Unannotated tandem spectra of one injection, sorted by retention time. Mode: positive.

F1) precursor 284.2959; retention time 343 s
ProductMz: 161.1116,165.8011,205.1851,218.1675,239.0766,243.2272,255.2891,282.2110,282.2779,284.2954
height: 29,28,32,28,26,27,26,31,26,100

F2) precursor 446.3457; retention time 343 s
ProductMz: 93.0677,157.0801,166.0780,176.1338,198.0749,254.9585,379.2367,401.2196,401.2595,446.3473
height: 39,40,41,44,38,41,40,46,42,100

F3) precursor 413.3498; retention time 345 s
ProductMz: 227.0787,235.1386,296.1198,296.2979,304.6951,366.2346,370.1451,393.2744,411.3439,413.3467
height: 41,46,47,48,51,52,45,63,50,100

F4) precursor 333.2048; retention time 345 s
ProductMz: 217.1926,253.2124,255.2355,265.9655,267.1547,301.1480,315.1907,315.3053,317.1767,331.2784
height: 37,100,41,48,40,59,86,44,41,58

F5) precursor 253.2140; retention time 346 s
ProductMz: 111.0802,149.1312,153.1241,160.1429,189.1608,215.1821,233.1907,235.1991,235.2238,236.2035
height: 63,58,61,56,73,61,100,62,59,72

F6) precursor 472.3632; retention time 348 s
ProductMz: 95.0849,111.1524,145.1165,196.0825,225.1539,236.1500,336.1971,396.3068,469.2610,472.3595
height: 10,10,12,11,35,21,10,12,10,100

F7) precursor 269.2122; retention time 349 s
ProductMz: 111.0412,135.1128,137.0979,154.1403,155.1104,224.2082,232.2083,249.1434,251.1981,267.1184
height: 33,33,44,31,40,35,32,34,100,35

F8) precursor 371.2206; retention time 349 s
ProductMz: 206.1008,241.8382,253.1562,253.2166,269.2630,297.1715,325.2953,333.1790,337.2305,369.2040
height: 28,28,28,100,28,32,37,29,40,31

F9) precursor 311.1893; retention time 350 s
ProductMz: 97.1002,121.0602,123.1207,140.0664,151.1110,216.1931,266.2919,278.2126,287.6966,296.2947
height: 21,19,16,17,22,16,32,18,17,100

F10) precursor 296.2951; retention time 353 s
ProductMz: 98.0696,108.0810,151.1429,152.1134,222.8217,255.2538,257.2507,279.2262,294.2402,296.2940
height: 6,7,6,6,7,6,9,11,7,100

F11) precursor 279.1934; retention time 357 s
ProductMz: 77.9098,79.9485,155.1056,177.1282,221.1609,235.1322,236.0487,242.1357,277.0920,279.1921
height: 27,33,28,35,29,31,29,31,29,100

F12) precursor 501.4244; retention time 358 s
ProductMz: 161.1292,216.1114,299.6782,348.8492,461.1438,480.3728,492.2789,498.3742,499.3802,501.4249
height: 44,45,44,47,58,59,45,89,83,100

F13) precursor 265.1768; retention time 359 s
ProductMz: 95.0830,114.9082,135.1174,157.1024,192.0817,202.2391,211.1141,216.9402,244.1248,265.1742
height: 34,32,36,33,42,35,39,32,34,100

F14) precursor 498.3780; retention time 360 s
ProductMz: 97.0355,109.0660,161.1391,169.1931,236.1491,281.1583,310.1240,439.3708,495.2749,498.3762
height: 14,16,14,14,21,12,12,12,19,100

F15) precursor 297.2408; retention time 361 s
ProductMz: 105.0689,123.1186,155.0559,161.1265,205.1989,237.2240,239.2361,257.2480,295.2310,297.2374
height: 24,34,28,23,24,26,24,30,25,100

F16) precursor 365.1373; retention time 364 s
ProductMz: 116.1081,200.9420,238.2491,305.2124,319.1970,337.1758,363.1624,363.2067,363.2420,365.1365
height: 7,7,9,6,7,8,9,7,7,100

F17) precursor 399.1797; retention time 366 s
ProductMz: 130.0893,135.0434,142.9377,229.1976,257.2641,267.1673,269.1456,296.2953,297.2954,399.1795
height: 5,4,5,5,4,4,4,26,8,100

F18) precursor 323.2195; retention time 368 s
ProductMz: 121.0974,147.1230,255.8582,257.1906,261.1833,275.2066,285.2780,321.1413,321.2662,323.2161
height: 42,46,61,46,54,46,47,46,51,100

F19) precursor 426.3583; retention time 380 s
ProductMz: 101.0823,117.0903,123.1186,133.0777,143.1143,309.2746,339.1565,367.2783,401.3864,426.3563
height: 6,6,6,5,6,16,7,8,6,100

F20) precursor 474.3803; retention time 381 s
ProductMz: 97.9927,155.1038,158.9587,160.9194,195.9599,227.1832,393.1593,394.1227,471.3874,474.3790
height: 16,15,15,17,15,16,15,16,15,100

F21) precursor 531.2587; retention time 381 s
ProductMz: 142.9377,181.1210,363.2541,372.7491,407.2734,420.8519,427.2964,511.5847,529.3274,531.2565
height: 5,3,5,3,3,3,4,3,3,100

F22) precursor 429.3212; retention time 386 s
ProductMz: 101.9165,181.0915,209.1522,298.3599,309.2764,310.2821,324.3220,426.3579,427.3615,429.3199
height: 3,3,3,3,8,4,4,6,11,100

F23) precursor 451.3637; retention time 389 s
ProductMz: 126.0555,133.0911,142.9811,213.2199,258.2484,283.1740,391.3660,404.7030,449.3713,451.3697
height: 14,15,16,13,13,29,15,13,100,51

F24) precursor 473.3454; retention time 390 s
ProductMz: 133.0856,207.0133,207.1422,294.8192,331.1763,373.2293,471.3023,471.3325,471.3801,473.3476
height: 12,11,12,13,13,13,13,17,13,100

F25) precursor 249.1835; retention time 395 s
ProductMz: 109.1024,145.0972,156.8927,165.0840,195.1137,216.1872,232.2052,246.9062,249.1802
height: 26,29,17,22,33,24,26,35,100

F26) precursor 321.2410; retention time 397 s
ProductMz: 138.8465,199.1122,205.1561,259.1444,270.8066,278.2259,279.1927,280.1113,319.2289,321.2388
height: 6,6,5,5,5,6,5,6,18,100

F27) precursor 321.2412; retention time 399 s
ProductMz: 89.0677,105.0647,107.0426,163.1105,251.0482,265.2479,271.1964,277.2155,319.2224,321.2379
height: 12,12,10,12,10,12,13,16,58,100

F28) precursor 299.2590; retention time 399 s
ProductMz: 77.0460,123.1146,135.0761,187.1484,203.1795,215.1981,259.1570,263.2532,279.2345,280.2311
height: 58,52,52,54,53,53,62,55,100,56

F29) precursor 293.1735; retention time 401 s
ProductMz: 107.0838,112.9981,124.1099,160.1359,172.0736,193.0122,240.8735,259.0739,290.1323,293.1721
height: 45,55,42,100,43,50,50,51,43,58

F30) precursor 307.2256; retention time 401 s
ProductMz: 115.0724,193.2030,213.2301,245.2235,265.1532,283.1557,305.1490,305.2366,305.3027,307.2251
height: 25,21,21,21,26,21,25,22,28,100

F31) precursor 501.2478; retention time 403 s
ProductMz: 133.0833,142.9358,239.1533,333.2371,351.1353,377.2353,412.7583,497.8142,498.3338,501.2444
height: 6,8,13,10,7,8,7,10,7,100

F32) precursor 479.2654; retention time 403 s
ProductMz: 91.0492,109.1058,166.0856,240.9881,289.1808,399.3070,400.3094,401.3134,461.9479,476.2672
height: 12,12,12,11,13,100,30,22,14,13

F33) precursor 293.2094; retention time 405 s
ProductMz: 94.9142,117.0731,135.1266,149.0193,157.0923,160.1334,218.1319,235.1321,273.2194,293.2094
height: 13,12,11,14,11,43,12,14,23,100

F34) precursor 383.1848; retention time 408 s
ProductMz: 195.1223,215.2024,289.1672,293.0924,307.2325,345.2083,350.2780,367.2212,381.3259,383.1838
height: 4,4,4,4,4,4,4,4,5,100

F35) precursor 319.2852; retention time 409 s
ProductMz: 95.0810,133.0846,134.0898,151.0928,170.1628,190.0404,200.0937,213.2216,268.0627,317.2076
height: 18,36,17,20,16,16,24,16,14,100

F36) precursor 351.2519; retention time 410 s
ProductMz: 151.0917,165.1456,188.9501,219.2151,233.1983,323.2350,333.2760,348.7451,349.1894,351.2520
height: 9,12,13,10,10,9,9,11,14,100

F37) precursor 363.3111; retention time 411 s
ProductMz: 109.1015,118.9325,149.0242,177.1176,195.1200,254.0502,281.2524,317.1701,326.7547,361.2316
height: 30,36,29,39,30,29,100,45,43,66

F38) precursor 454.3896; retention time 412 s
ProductMz: 197.1737,217.1981,270.1849,319.7377,332.6993,383.1841,395.2971,451.8103,452.7542,454.3868
height: 9,10,11,9,11,10,8,9,9,100

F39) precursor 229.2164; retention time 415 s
ProductMz: 101.0584,109.1035,111.0811,112.0271,129.0901,135.1151,187.1161,196.2498,227.1491,229.2145
height: 31,29,30,35,29,32,31,31,32,100

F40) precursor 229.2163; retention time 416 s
ProductMz: 149.1408,186.1263,186.9527,191.1037,191.1367,191.1786,209.1829,217.1336,227.1610,229.2165
height: 52,45,38,43,45,44,38,46,58,100

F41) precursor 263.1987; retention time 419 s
ProductMz: 129.1126,160.1301,220.1764,226.8082,261.1285,263.2014
height: 50,71,45,19,100,89

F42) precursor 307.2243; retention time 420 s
ProductMz: 109.0993,135.0526,196.9697,216.0089,227.7926,249.0689,288.1358,305.1630,305.2520,307.2248
height: 8,7,5,5,8,7,9,6,6,100

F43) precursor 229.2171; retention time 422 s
ProductMz: 109.1014,127.1415,131.1083,138.1136,153.1294,176.1098,198.1195,209.1091,227.1533,229.2137
height: 20,19,19,20,20,21,21,22,35,100

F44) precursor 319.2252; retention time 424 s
ProductMz: 207.1338,214.0974,241.1159,255.0887,258.7220,297.1650,299.1996,311.1838,317.2078,319.2256
height: 6,4,4,5,4,6,4,5,7,100

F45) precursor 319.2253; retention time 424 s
ProductMz: 187.1188,202.2193,208.0169,285.2513,291.7552,295.2091,312.7936,315.1458,317.2338,319.2233
height: 7,8,7,8,8,8,9,8,9,100

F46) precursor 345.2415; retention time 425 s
ProductMz: 120.9968,130.0848,190.8177,241.2414,255.7660,299.1960,302.2054,305.2264,325.2733,345.2376
height: 14,15,13,15,16,17,13,14,14,100

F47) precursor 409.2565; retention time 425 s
ProductMz: 151.1601,195.1250,213.1374,298.1813,308.2939,325.2633,327.2873,348.2732,407.2701,409.2567
height: 36,34,34,24,32,23,28,23,44,100

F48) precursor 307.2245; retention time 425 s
ProductMz: 149.0922,209.1580,213.0444,258.8660,267.1904,269.1783,290.2580,305.1552,305.2488,307.2209
height: 12,14,14,21,14,12,13,23,36,100

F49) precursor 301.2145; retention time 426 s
ProductMz: 123.1152,133.1006,149.1323,177.1625,218.2011,219.2119,235.2144,237.2166,257.1491,301.2119
height: 28,30,26,27,27,32,29,36,30,100

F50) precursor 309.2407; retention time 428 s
ProductMz: 186.1752,229.2159,230.2201,243.2095,248.1969,262.9872,267.1636,268.1653,307.2230,309.2395
height: 21,50,21,23,22,23,42,21,31,100

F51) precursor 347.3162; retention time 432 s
ProductMz: 89.0547,133.0800,152.1012,197.2325,277.2145,289.2552,309.2276,324.1659,345.1159,345.2453
height: 65,100,79,73,67,65,69,80,64,67

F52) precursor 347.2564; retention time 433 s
ProductMz: 133.0892,148.0515,220.0734,232.2116,267.1772,327.1758,345.0679,345.0975,345.2448,347.2567
height: 15,15,13,16,17,13,14,16,14,100

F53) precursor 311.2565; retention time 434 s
ProductMz: 153.0206,155.1056,179.1817,263.2393,267.1632,273.1833,275.2068,309.1367,309.2382,311.2561
height: 18,22,24,22,20,28,27,18,19,100

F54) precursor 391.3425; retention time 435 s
ProductMz: 107.0737,113.1358,125.1268,133.0824,177.1150,195.1231,285.2858,313.3149,389.0936,391.3450
height: 34,36,39,54,42,100,42,42,36,67

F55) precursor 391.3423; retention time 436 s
ProductMz: 134.0899,167.0848,173.0673,195.1177,226.9824,285.1841,330.3188,358.7015,389.2271,391.3415
height: 15,20,17,29,20,16,19,16,20,100

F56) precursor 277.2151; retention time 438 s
ProductMz: 92.8969,160.1354,163.1440,164.0859,214.1350,223.1280,249.7607,273.1342,275.1046,277.2116
height: 22,15,16,19,17,19,19,16,36,100

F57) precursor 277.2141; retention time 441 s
ProductMz: 124.9895,134.0599,140.1395,159.9665,195.1417,211.1256,256.0780,275.1077,275.1638,277.2169
height: 22,29,27,21,26,31,25,26,16,100

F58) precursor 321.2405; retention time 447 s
ProductMz: 109.0660,199.1348,211.7970,216.0527,231.2086,259.2086,270.8198,274.2335,277.2123,321.2406
height: 7,6,7,7,7,6,6,6,6,100

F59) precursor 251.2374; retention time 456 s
ProductMz: 112.0271,150.9743,188.1166,207.1771,207.2083,223.0537,233.2318,234.2359,249.0409,249.1854
height: 100,75,91,70,70,68,65,73,67,89

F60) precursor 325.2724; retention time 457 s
ProductMz: 81.9253,137.1295,178.0964,209.1869,237.2182,256.1292,267.2782,277.1385,323.1809,325.2717
height: 29,22,19,19,27,21,22,22,21,100

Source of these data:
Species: Homo sapiens
MS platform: maXis
Preparation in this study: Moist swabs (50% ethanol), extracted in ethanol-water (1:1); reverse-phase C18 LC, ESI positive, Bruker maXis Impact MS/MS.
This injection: material: skin swab; clinical group: healthy; method: electrospray ionization (positive), C18 reverse phase, maXis Impact; extract: ethanol-water (1:1)
Data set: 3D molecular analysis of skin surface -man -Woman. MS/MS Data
